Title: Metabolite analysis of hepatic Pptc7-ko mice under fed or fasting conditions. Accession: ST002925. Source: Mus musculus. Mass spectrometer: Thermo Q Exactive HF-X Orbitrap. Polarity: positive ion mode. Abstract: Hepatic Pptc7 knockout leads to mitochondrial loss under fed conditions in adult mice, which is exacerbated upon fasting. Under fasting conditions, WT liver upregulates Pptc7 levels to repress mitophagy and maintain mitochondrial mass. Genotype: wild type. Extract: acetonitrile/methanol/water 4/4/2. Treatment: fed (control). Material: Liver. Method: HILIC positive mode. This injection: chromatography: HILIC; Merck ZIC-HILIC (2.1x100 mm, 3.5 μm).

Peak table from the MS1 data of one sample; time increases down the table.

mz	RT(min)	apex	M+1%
178.058	11.03	4.7e5	-
120.048	11.03	4.4e5	-
112.087	11.03	3.9e5	-
82.053	11.03	3.8e5	-
460.269	11.03	3.5e5	-
131.081	11.04	3.0e6	5
108.056	11.05	2.5e6	5
101.071	11.05	1.1e6	-
164.091	11.05	1.0e6	-
120.102	11.05	8.9e5	-
266.123	11.05	4.1e5	-
328.111	11.05	3.2e5	-
144.982	11.06	1.2e6	-
504.024	11.06	7.6e5	-
174.087	11.06	4.9e5	-
177.063	11.06	4.8e5	-
345.105	11.06	4.6e5	-
416.154	11.06	4.5e5	19
229.118	11.06	4.2e5	-
291.118	11.06	3.9e5	-
227.102	11.06	3.5e5	-
631.149	11.07	2.9e6	25
112.051	11.07	2.3e6	6
74.097	11.07	1.4e6	-
708.511	11.07	5.7e5	60
146.980	11.07	5.4e5	-
186.087	11.07	4.3e5	-
324.059	11.08	3.6e6	9
332.145	11.08	1.4e6	-
653.131	11.08	6.3e5	23
273.084	11.08	5.4e5	-
346.040	11.08	5.1e5	-
142.938	11.08	3.3e5	-
204.098	11.08	3.2e5	-
98.060	11.08	3.1e6	5
347.155	11.08	1.6e6	14
538.083	11.08	6.4e5	-
288.253	11.08	6.4e5	-
824.521	11.08	6.2e5	50
183.965	11.08	3.9e5	-
306.155	11.08	3.5e5	-
382.152	11.09	1.7e6	21
113.071	11.09	1.2e6	9
185.092	11.09	7.5e5	-
184.058	11.09	4.0e5	-
361.196	11.09	3.4e5	-
190.143	11.11	1.8e6	9
752.500	11.11	8.9e5	54
738.521	11.11	8.5e5	49
303.828	11.11	7.8e5	-
304.517	11.11	7.4e5	-
70.066	11.11	6.4e5	-
216.063	11.11	5.9e5	-
361.182	11.11	3.5e5	-
504.258	11.11	3.4e5	-
236.149	11.11	3.0e5	-
151.144	11.11	1.6e6	-
225.207	11.11	8.6e5	-
72.045	11.11	7.3e5	-
198.085	11.13	1.6e6	-
134.117	11.13	1.5e6	-
214.058	11.13	3.2e5	-
98.058	11.13	3.1e5	-
191.066	11.14	5.2e5	-
116.107	11.15	6.0e5	-
245.185	11.15	3.8e5	-
203.102	11.16	2.3e6	11
173.092	11.16	2.1e6	9
235.092	11.16	4.5e5	-
276.119	11.16	4.0e5	-
369.006	11.16	3.8e5	-
347.024	11.16	1.3e6	12
444.031	11.16	1.3e6	13
134.081	11.16	9.3e5	-
590.089	11.16	6.5e5	-
649.078	11.17	3.0e6	22
97.029	11.17	2.6e6	-
671.060	11.17	1.2e6	29
342.069	11.17	3.6e5	-
242.115	11.17	3.5e5	-
82.066	11.19	3.0e6	5
128.070	11.19	2.8e6	7
119.083	11.19	1.6e6	-
80.050	11.19	8.6e5	-
69.034	11.19	6.6e5	-
220.154	11.19	4.7e5	-
532.290	11.19	4.3e5	-
141.102	11.19	3.6e5	-
198.089	11.19	3.3e5	-
780.531	11.20	3.6e6	51
304.139	11.20	2.6e6	14
244.094	11.20	1.8e6	-
233.149	11.20	1.5e6	13
729.044	11.20	6.8e5	32
117.773	11.20	6.4e5	-
220.081	11.20	6.1e5	-
118.401	11.20	6.1e5	-
905.075	11.20	5.2e5	-
927.057	11.20	3.6e5	-
206.138	11.20	3.3e5	-
135.047	11.20	3.2e5	-
162.003	11.21	3.3e5	-
603.023	11.22	3.5e6	19
422.035	11.22	2.6e6	10
332.170	11.22	2.1e6	16
118.170	11.22	1.2e6	-
581.041	11.22	1.2e6	-
320.170	11.22	9.7e5	-
522.202	11.22	7.7e5	-
625.005	11.22	4.7e5	-
118.005	11.22	3.5e5	-
527.158	11.22	3.4e5	-
664.456	11.23	1.2e6	-
240.089	11.23	6.2e5	-
162.221	11.23	6.1e5	-
378.115	11.23	5.3e5	-
618.994	11.23	3.8e5	-
164.112	11.24	4.2e5	-
102.092	11.25	3.3e6	-
450.018	11.26	3.7e6	9
103.039	11.26	3.1e6	-
855.064	11.26	1.2e6	-
472.000	11.26	3.8e5	-
184.094	11.27	2.8e6	-
85.029	11.27	8.6e5	-
776.082	11.28	9.3e5	-
654.059	11.28	6.1e5	-
162.619	11.30	3.8e6	-
161.608	11.30	3.7e6	-
371.036	11.30	1.7e6	-
521.067	11.30	1.1e6	-
697.100	11.30	7.9e5	-
543.049	11.30	5.5e5	-
161.065	11.30	5.4e5	-
216.985	11.30	5.1e5	-
622.031	11.30	3.8e5	-
345.034	11.31	2.1e6	-
192.050	11.31	1.4e6	-
276.144	11.31	5.4e5	-
367.016	11.31	5.1e5	-
388.998	11.31	4.8e5	-
214.047	11.31	4.4e5	-
564.109	11.31	4.3e5	-
244.129	11.31	4.0e5	-
262.103	11.31	3.6e5	-
195.003	11.32	2.9e6	-
746.097	11.32	2.4e6	28
270.109	11.32	1.2e6	-
161.981	11.32	1.0e6	-
190.047	11.32	6.7e5	-
180.086	11.32	3.1e5	-
302.063	11.33	7.0e5	-
332.156	11.33	3.2e5	-
332.170	11.34	2.2e6	20
132.077	11.34	1.3e6	-
304.175	11.34	1.3e6	-
309.129	11.34	1.1e6	-
344.133	11.34	7.4e5	-
284.052	11.34	6.8e5	-
643.092	11.34	5.5e5	-
111.092	11.34	4.6e5	-
259.165	11.34	4.2e5	-
176.103	11.34	3.4e5	-
324.045	11.34	3.1e5	-
203.139	11.35	2.0e6	12
160.097	11.35	7.5e5	-
282.100	11.35	6.8e5	-
303.154	11.35	6.6e5	-
212.095	11.35	5.6e5	-
392.148	11.35	4.3e5	-
198.052	11.36	3.4e6	6
606.083	11.36	1.8e6	17
128.071	11.36	1.6e6	-
444.031	11.36	1.6e6	-
431.118	11.36	1.5e6	-
69.034	11.36	9.0e5	-
175.107	11.36	7.9e5	-
80.050	11.36	5.6e5	-
766.515	11.36	5.3e5	59
127.087	11.36	3.5e5	-
186.087	11.36	3.2e5	-
152.070	11.37	2.1e6	12
320.170	11.37	1.8e6	15
254.018	11.37	5.1e5	-
453.100	11.37	4.3e5	-
161.609	11.37	4.0e5	-
184.090	11.37	3.4e5	-
260.026	11.37	3.4e5	-
252.107	11.38	2.0e6	8
172.071	11.38	1.2e6	-
148.097	11.38	9.5e5	-
234.097	11.38	9.3e5	-
111.075	11.38	5.1e5	-
422.035	11.38	4.5e5	-
275.134	11.38	3.5e5	-
258.110	11.39	3.2e6	9
276.155	11.39	1.7e6	12
306.075	11.39	1.7e6	10
272.017	11.39	8.0e5	-
157.074	11.39	8.0e5	-
274.186	11.39	6.3e5	-
288.144	11.41	2.0e6	16
655.169	11.41	8.7e5	30
225.207	11.41	8.0e5	15
680.479	11.41	4.0e5	-
274.012	11.41	3.7e5	-
236.095	11.41	3.1e5	-
76.076	11.42	2.1e6	-
105.043	11.42	1.6e6	-
274.274	11.42	7.4e5	-
116.107	11.42	5.0e5	-
397.102	11.42	3.5e5	-
120.102	11.43	6.2e5	-
340.080	11.43	4.3e5	-
376.196	11.44	1.0e6	17
721.506	11.44	9.9e5	48
207.087	11.44	5.3e5	-
146.092	11.44	5.1e5	-
129.102	11.44	5.0e5	-
368.136	11.44	4.2e5	-
85.029	11.44	4.1e5	-
664.170	11.44	3.9e5	-
222.055	11.45	1.1e6	10
205.053	11.45	7.2e5	-
266.123	11.45	7.0e5	-
145.049	11.45	3.8e5	-
230.113	11.45	3.4e5	-
100.087	11.46	3.6e6	6
111.055	11.46	2.3e6	-
120.081	11.46	4.3e5	-
140.002	11.46	4.2e5	-
304.138	11.46	4.0e5	-
165.051	11.47	1.6e6	13
108.056	11.47	1.1e6	5
529.987	11.47	9.4e5	12
101.071	11.47	8.0e5	-
69.045	11.47	4.2e5	-
134.081	11.47	3.5e5	-
176.128	11.48	1.2e6	10
337.123	11.48	3.4e5	-
112.087	11.48	3.3e5	-
114.091	11.49	2.1e6	6
95.061	11.49	5.2e5	-
570.998	11.49	4.0e5	32
188.091	11.49	3.7e5	-
249.071	11.49	3.7e5	-
112.051	11.50	1.6e6	-
346.040	11.50	1.1e6	8
469.049	11.50	5.0e5	-
170.081	11.50	4.7e5	-
106.087	11.51	3.3e6	5
366.157	11.51	3.7e5	-
222.005	11.51	3.6e5	-
685.435	11.51	3.2e5	-
132.065	11.52	1.7e6	6
314.123	11.52	1.3e6	15
144.982	11.52	1.3e6	-
146.980	11.52	6.2e5	-
114.055	11.52	5.4e5	-
103.087	11.52	3.4e5	-
109.029	11.53	1.5e6	6
283.018	11.53	7.3e5	-
243.026	11.53	5.6e5	-
305.000	11.53	3.2e5	-
104.993	11.55	1.1e6	-
105.043	11.56	2.4e6	6
172.071	11.56	2.3e6	6
118.123	11.56	6.6e5	-
140.994	11.56	6.0e5	-
90.092	11.56	4.5e5	-
219.005	11.58	3.7e6	8
237.016	11.58	2.7e6	9
313.029	11.58	1.3e6	11
273.037	11.58	1.3e6	-
252.144	11.58	1.2e6	10
276.441	11.58	5.2e5	-
335.011	11.58	4.0e5	-
275.843	11.58	3.7e5	-
140.068	11.58	3.2e5	-
217.070	11.58	3.2e5	-
124.087	11.59	1.1e6	13
120.048	11.59	7.7e5	-
220.118	11.59	7.2e5	-
100.076	11.60	1.9e6	6
101.060	11.60	1.9e6	-
119.090	11.60	8.9e5	-
292.138	11.60	7.3e5	17
286.139	11.60	3.3e5	-
255.133	11.60	3.3e5	-
408.029	11.60	3.1e5	-
114.066	11.61	3.4e6	6
212.043	11.61	2.1e6	5
424.101	11.61	2.1e6	17
120.066	11.61	1.9e6	-
132.077	11.61	1.8e6	6
112.051	11.61	1.6e6	-
247.094	11.61	1.6e6	9
320.170	11.61	1.3e6	13
116.071	11.61	1.2e6	-
157.061	11.61	1.0e6	-
346.040	11.61	8.6e5	-
229.118	11.61	8.4e5	14
309.129	11.61	7.4e5	-
130.086	11.61	4.8e5	-
708.511	11.61	4.6e5	-
687.116	11.61	4.1e5	-
460.269	11.61	3.9e5	-
749.104	11.61	3.4e5	-
247.128	11.61	3.2e5	-
171.076	11.61	3.2e5	-
178.107	11.61	3.1e5	-
386.046	11.62	3.8e6	12
308.090	11.62	2.1e6	-
727.122	11.62	1.3e6	29
442.042	11.62	5.3e5	-
157.097	11.62	4.2e5	-
374.157	11.62	3.8e5	-
640.197	11.62	3.2e5	-
214.107	11.63	2.2e6	11
190.143	11.63	1.3e6	13
129.066	11.63	6.1e5	-
340.160	11.63	5.2e5	-
85.029	11.63	3.6e5	-
298.140	11.63	3.3e5	-
213.123	11.63	3.2e5	-
299.121	11.64	9.3e5	-
326.123	11.64	5.7e5	-
86.097	11.64	5.7e5	-
336.165	11.65	2.5e6	18
621.167	11.65	6.0e5	-
338.030	11.65	4.2e5	-
289.113	11.66	4.3e5	-
318.076	11.67	1.0e6	-
400.051	11.67	9.8e5	-
247.165	11.67	3.0e5	-
184.073	11.68	3.8e6	6
296.066	11.68	2.3e6	13
124.999	11.68	1.7e6	-
221.018	11.68	1.0e6	-
380.155	11.68	7.4e5	-
98.984	11.68	5.9e5	-
166.026	11.68	5.7e5	-
362.083	11.68	5.2e5	-
218.984	11.68	5.0e5	-
240.099	11.68	4.2e5	-
266.105	11.68	3.9e5	-
635.170	11.68	3.8e5	-
657.153	11.68	3.6e5	-
378.069	11.68	3.4e5	-
257.097	11.69	1.3e6	-
243.026	11.69	1.3e6	-
86.097	11.69	9.0e5	-
256.007	11.69	3.1e5	-
258.377	11.70	2.0e6	-
257.838	11.70	1.6e6	-
414.064	11.71	1.3e6	18
374.144	11.71	7.4e5	-
257.847	11.71	4.2e5	-
354.139	11.72	1.4e6	14
344.146	11.73	2.6e6	16
74.097	11.73	1.5e6	5
142.948	11.73	1.2e6	-
369.213	11.73	5.9e5	-
205.082	11.73	4.2e5	-
147.076	11.74	3.3e6	7
142.086	11.74	1.2e6	-
90.055	11.74	1.1e6	-
157.061	11.74	8.6e5	-
191.066	11.74	7.0e5	-
183.974	11.74	5.2e5	-
159.113	11.74	4.4e5	-
84.045	11.74	4.3e5	-
137.065	11.74	4.0e5	-
96.045	11.74	3.2e5	-
88.076	11.75	3.6e6	5
114.066	11.75	2.3e6	6
231.097	11.75	2.1e6	10
105.043	11.75	1.9e6	6
111.055	11.75	1.5e6	-
144.982	11.75	1.3e6	-
108.056	11.75	9.7e5	-
229.154	11.76	2.4e6	13
146.019	11.76	5.9e5	-
230.248	11.76	5.8e5	-
708.511	11.76	5.7e5	-
90.092	11.76	5.1e5	-
460.269	11.76	4.0e5	-
176.128	11.76	3.1e5	-
283.018	11.77	1.6e6	-
261.418	11.77	1.2e6	-
556.137	11.77	9.1e5	23
260.867	11.77	8.6e5	-
684.255	11.77	7.9e5	27
339.121	11.77	7.8e5	-
689.210	11.77	7.7e5	25
262.181	11.77	6.9e5	-
215.139	11.77	6.6e5	-
444.031	11.77	6.1e5	-
309.129	11.77	4.7e5	-
314.136	11.77	3.5e5	-
